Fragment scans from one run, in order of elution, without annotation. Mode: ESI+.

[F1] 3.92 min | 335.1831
S (over 50%): [335.180]
M (15 to 50%): [333.208,315.699,307.097,297.103,289.200,286.167,279.125,277.026,245.067,227.132,227.072,225.155,192.115,166.085,160.996,123.117,121.010]

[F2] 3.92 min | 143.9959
S (over 50%): [122.018,104.011]
M (15 to 50%): [143.996,131.968,125.095,121.968,120.025,109.910,103.957,84.962]
W (up to 15%): [115.051]

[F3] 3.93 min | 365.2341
S (over 50%): [363.176,351.235,341.920,331.218,326.857,303.197,291.749,249.135,239.132,237.894,216.159,204.075,191.171,180.065,179.079,167.073,149.057,125.095]

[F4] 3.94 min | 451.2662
S (over 50%): [451.268,449.252]
M (15 to 50%): [449.357,449.171,449.142,437.259,431.274,431.232,415.118,413.236,279.182,256.962,251.145,249.176,173.140,151.113,134.122,125.100]

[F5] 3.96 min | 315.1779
S (over 50%): [315.176]
M (15 to 50%): [313.201,276.202,268.085,257.227,239.089,225.059,221.043,218.937,213.074,207.221,198.187,173.064,161.094,151.038,149.057,109.063,101.947]

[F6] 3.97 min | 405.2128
S (over 50%): [403.238,400.069,388.209,387.198,355.110,231.120,173.835,163.102,157.080,152.100]
M (15 to 50%): [385.230,325.151,273.196,213.113,211.046,199.122,124.076,123.831]

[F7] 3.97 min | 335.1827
S (over 50%): [335.183]
M (15 to 50%): [333.159,333.126,313.934,295.228,292.065,281.203,277.148,247.120,240.293,237.080,219.105,192.979,187.068,151.099,145.101,135.049,102.051]

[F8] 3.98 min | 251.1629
S (over 50%): [251.162]
W (up to 15%): [233.157,231.965,231.085,230.970,230.942,220.063,211.098,209.040,193.087,155.107,151.128,148.851,135.121,125.064,122.095,99.965,85.964]

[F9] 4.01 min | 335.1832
S (over 50%): [335.184]
M (15 to 50%): [333.205,333.177,333.114,312.168,278.186,274.009,261.152,255.018,241.123,236.296,222.142,207.118,199.057,193.867,187.016,146.027,133.103]

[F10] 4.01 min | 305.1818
S (over 50%): [271.155,264.092,245.150,213.184,205.110,193.087,165.056,132.906]
M (15 to 50%): [287.913,280.090,259.198,247.158,246.149,212.088,204.027,167.112,155.058,151.072]

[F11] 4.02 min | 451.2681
S (over 50%): [451.264,449.255]
M (15 to 50%): [447.121,446.726,431.225,431.192,406.301,325.083,315.946,307.159,291.966,289.119,263.136,223.100,181.123,166.090,166.049,124.041]

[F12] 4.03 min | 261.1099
S (over 50%): [261.109]
M (15 to 50%): [251.107,243.153,234.943,233.087,221.129,203.034,189.125,187.027,133.066,107.085,105.067]
W (up to 15%): [192.995]

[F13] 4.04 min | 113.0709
S (over 50%): [113.073]
M (15 to 50%): [107.299,99.512,86.060,85.070]
W (up to 15%): [107.421,75.799]

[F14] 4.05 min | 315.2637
S (over 50%): [212.203]
M (15 to 50%): [315.264,213.206]
W (up to 15%): [279.129,276.708,275.152,259.061,241.138,230.933,214.933,213.239,198.187,176.837,173.101,170.962,149.057,136.040,127.119]

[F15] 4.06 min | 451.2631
S (over 50%): [451.261]
M (15 to 50%): [449.246,396.671,392.271,389.232,373.133,317.195,299.116,293.075,277.071,261.104,231.121,224.168,223.133,199.122,193.142,188.103,146.090]

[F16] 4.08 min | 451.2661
S (over 50%): [451.263,449.248,411.798]
M (15 to 50%): [433.259,413.308,350.096,333.173,283.157,269.148,250.792,235.089,229.280,189.125,158.039,148.116,137.058,130.046,97.059]

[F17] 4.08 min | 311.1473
S (over 50%): [311.144,186.926]
M (15 to 50%): [308.943,294.214,293.259,293.207,285.061,280.080,274.015,267.073,247.086,206.912,201.091,189.094,189.040,183.171,109.103,107.085]

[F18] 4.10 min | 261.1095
S (over 50%): [261.110]
W (up to 15%): [241.120,236.941,220.142,216.261,212.035,210.091,204.058,175.976,174.084,163.115,143.096,135.075,129.086,107.087,106.904]

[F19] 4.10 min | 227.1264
S (over 50%): [227.125]
M (15 to 50%): [217.122,167.078,114.957,113.974]
W (up to 15%): [209.144,195.065,193.167,185.098,182.069,166.952,163.946,162.131,162.012,123.112,118.975,102.929,90.977]

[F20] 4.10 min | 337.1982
S (over 50%): [337.199]
M (15 to 50%): [335.221,321.207,318.397,316.873,305.172,291.144,254.113,248.247,241.216,241.070,234.185,227.133,182.155,177.056,111.046,108.038,103.057]

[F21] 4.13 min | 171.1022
S (over 50%): [171.102]
M (15 to 50%): [165.115,163.056,154.131,152.950,149.013,130.010,129.981,125.987,125.093,115.038,111.045,107.085,99.042,97.024,93.072,87.045]

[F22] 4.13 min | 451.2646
S (over 50%): [451.266,449.252]
M (15 to 50%): [449.180,448.742,439.100,414.248,335.182,305.148,296.189,295.197,293.072,287.134,272.083,267.158,227.128,227.096,214.085,144.075]

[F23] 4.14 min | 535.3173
S (over 50%): [535.325,533.291]
M (15 to 50%): [533.795,504.197,481.298,385.103,334.088,329.141,320.103,319.015,312.165,277.092,261.098,241.139,181.054,172.087,147.121,124.050]

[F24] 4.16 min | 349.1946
S (over 50%): [347.181,333.176,307.264,289.176,279.099,270.959,243.088,237.113,218.058,209.086,207.101,197.039,181.123,171.102,167.063,164.145,149.103,101.057]

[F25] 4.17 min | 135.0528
S (over 50%): [135.050]
M (15 to 50%): [131.536,120.077]

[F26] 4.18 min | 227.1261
S (over 50%): [227.124]
M (15 to 50%): [218.090,212.954,210.166,207.092,203.042,198.185,191.150,184.968,173.138,170.964,163.936,156.971,137.128,121.097,114.131,109.099,95.088]

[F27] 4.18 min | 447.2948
S (over 50%): [447.288]
W (up to 15%): [445.293,445.249,445.207,444.257,437.908,425.163,418.191,349.151,261.136,245.077,234.090,224.105,207.026,199.021,177.117,171.110,95.047]

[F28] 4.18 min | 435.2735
S (over 50%): [435.272]
M (15 to 50%): [433.263,433.204,417.245,384.116,377.241,363.173,333.172,322.134,321.153,292.017,273.189,235.800,213.114,161.069,157.133,155.070,125.098]

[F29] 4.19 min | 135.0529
S (over 50%): [135.052]
M (15 to 50%): [97.992,92.934]

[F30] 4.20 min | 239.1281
S (over 50%): [163.075,105.032]
M (15 to 50%): [229.084,223.177,198.956,193.089,188.024,177.864,164.073,153.004,139.108,117.091,106.036,104.851,97.100,95.096,82.074]

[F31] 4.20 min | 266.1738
S (over 50%): [266.175]
M (15 to 50%): [263.081,251.072,220.940,212.061,206.134,199.071,155.102,153.083,151.823,147.113,139.082,110.117]

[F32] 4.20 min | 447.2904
S (over 50%): [447.294]
M (15 to 50%): [445.273,332.098,325.075,309.160,205.139]
W (up to 15%): [445.327,445.225,387.828,385.118,349.192,285.178,262.120,247.123,243.094,219.081,159.118,119.083]

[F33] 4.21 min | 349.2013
S (over 50%): [347.179,332.218,331.185,313.983,311.153,294.213,265.042,259.131,231.060,231.027,190.091,155.102,149.105]
M (15 to 50%): [344.277,293.211,207.103,193.133,173.135]

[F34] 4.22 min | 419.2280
S (over 50%): [231.119,227.129]
M (15 to 50%): [417.267,417.220,401.686,401.218,387.245,383.198,372.377,341.662,261.117,245.138,235.095,217.143,180.073,157.091,139.073,126.892]

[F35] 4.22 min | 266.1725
S (over 50%): [266.176,246.814,122.033]
M (15 to 50%): [257.996,249.144,224.087,180.965,177.122,141.057,121.095]
W (up to 15%): [177.181]

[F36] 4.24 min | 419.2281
S (over 50%): [417.223,401.222,227.129,167.069]
M (15 to 50%): [402.208,293.177,284.212,258.155,228.129,221.925,217.107,213.140,204.140,188.076,171.126,171.094,130.087,129.059]

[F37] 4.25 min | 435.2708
S (over 50%): [435.268]
M (15 to 50%): [433.371,433.242,433.225,433.027,419.261,418.260,391.211,383.146,381.101,352.212,325.165,323.202,319.145,281.186,271.086,230.163,156.075]

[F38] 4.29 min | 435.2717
S (over 50%): [435.271]
M (15 to 50%): [433.253,426.151,426.094,419.269,410.237,393.122,370.747,347.911,325.237,293.133,267.145,244.174,226.087,172.108,170.795,152.046,135.114]

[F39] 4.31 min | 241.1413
S (over 50%): [241.140]
M (15 to 50%): [231.099,222.115,222.094,221.108,217.107,198.953,198.155,183.050,163.074,151.108,141.014,134.943,131.087,125.095]
W (up to 15%): [227.272,169.100,155.065]

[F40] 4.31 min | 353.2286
S (over 50%): [353.227]
M (15 to 50%): [351.179,337.192,290.181,289.226,271.161,269.102,242.115,241.137,237.118,212.093,209.126,209.086,192.965,158.066,111.075,110.094,85.067]

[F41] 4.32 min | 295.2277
S (over 50%): [270.922,140.041]
M (15 to 50%): [275.987,261.200,261.110,258.964,235.220,232.057,226.985,224.209,199.175,183.106,175.114,174.036,137.902,111.085,107.085,104.054]

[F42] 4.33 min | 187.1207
S (over 50%): [187.121]
W (up to 15%): [163.112,158.975,153.115,153.080,146.959,145.931,143.084,127.094,123.079,120.049,99.115]

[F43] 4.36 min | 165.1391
S (over 50%): [162.090,143.993,138.129,111.118,109.090,96.081]
M (15 to 50%): [123.088,120.937,84.955,82.063,78.105]

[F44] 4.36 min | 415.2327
S (over 50%): [415.233]
M (15 to 50%): [395.211,319.150,283.147,267.109,263.100,261.187,228.158,221.150,193.158,189.107,181.051,180.222,171.105,153.088,135.079,125.095,107.085]

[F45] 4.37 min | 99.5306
S (over 50%): [99.528,98.006]

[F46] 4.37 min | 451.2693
S (over 50%): [451.275,449.280,245.140]
M (15 to 50%): [434.270,390.040,347.243,293.136,288.233,279.893,267.124,248.131,246.136,228.128,200.063,189.111,171.100,149.025,125.093]

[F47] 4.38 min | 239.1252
S (over 50%): [239.125]
W (up to 15%): [215.038,206.143,188.027,185.848,179.913,123.117]

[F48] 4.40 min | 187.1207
S (over 50%): [187.121]
M (15 to 50%): [179.124,141.092,135.945]
W (up to 15%): [181.128,176.131,165.007,163.115,157.981,117.088]

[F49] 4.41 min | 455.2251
S (over 50%): [455.223]
M (15 to 50%): [267.123]
W (up to 15%): [453.121,440.204,435.174,414.259,307.145,268.126,245.101,239.135,235.138,213.073,171.100,166.090,149.103,133.082,127.076,97.104]

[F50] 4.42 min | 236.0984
S (over 50%): [236.100,216.870,189.114]
M (15 to 50%): [232.022,228.058,227.063,220.833,215.032,187.081,142.967,125.109,81.068]

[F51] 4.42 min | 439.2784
S (over 50%): [439.272,437.246]
M (15 to 50%): [437.188,436.719,391.810,357.679,339.222,339.145,297.113,243.091,235.169,229.084,222.124,219.093,208.066,174.943,159.116,115.051]

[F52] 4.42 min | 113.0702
S (over 50%): [111.014,91.004,87.061,86.057]

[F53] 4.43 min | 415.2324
S (over 50%): [415.235]
M (15 to 50%): [413.323,282.094,280.869,261.110,227.130,189.144,171.100,97.108]
W (up to 15%): [413.239,407.719,400.212,366.147,263.094,253.090,235.211,177.051,107.086]

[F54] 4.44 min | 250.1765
S (over 50%): [250.179]
M (15 to 50%): [234.121,226.150,214.079,150.061]
W (up to 15%): [221.085,203.068,198.968,198.121,188.139,188.073]

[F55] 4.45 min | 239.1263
S (over 50%): [239.125]
W (up to 15%): [229.099,226.081,225.110,221.141,221.076,220.072,215.032,205.076,203.995,199.063,193.822,190.108,188.019,179.143,179.055,148.049,95.096]

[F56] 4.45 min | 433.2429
S (over 50%): [415.237,245.138,227.128]
M (15 to 50%): [431.276,431.252,416.234,398.224,397.214,246.138,228.134,207.149,189.111,177.088,171.100,125.096]
W (up to 15%): [355.104,172.106,168.077]

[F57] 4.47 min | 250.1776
S (over 50%): [250.178]
M (15 to 50%): [231.112,221.165,182.043]
W (up to 15%): [246.109,242.162,239.283,237.821,232.074,226.024,214.114,203.073,191.099,183.093,177.162,136.071,127.072,97.100]

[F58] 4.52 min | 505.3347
S (over 50%): [505.337]
M (15 to 50%): [503.287,503.223,495.747,487.246,479.066,469.231,424.511,384.128,382.220,364.190,333.150,313.209,297.086,276.149,167.073,155.100,111.079]

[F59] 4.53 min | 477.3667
S (over 50%): [250.176]
M (15 to 50%): [475.320,475.264,475.070,456.238,401.299,347.192,324.133,303.122,252.184,251.180,249.149,226.081,225.113,219.131,207.115,169.121,111.081]

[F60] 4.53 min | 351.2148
S (over 50%): [351.218,349.140]
M (15 to 50%): [349.199,347.080,310.708,291.127,265.143,255.151,250.934,242.029,227.051,219.090,211.199,208.106,183.096,160.114,145.096,95.082]

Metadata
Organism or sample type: Homo sapiens
Instrument: maXis
Sample: clinical group: healthy; material: hand skin swab; method: C18 reverse phase, ESI positive, maXis; extract: ethanol-water (1:1)
Project: Trace detection of skin molecules on objects Volunteers 1-11 MS/MS Data
Keywords: proteomics
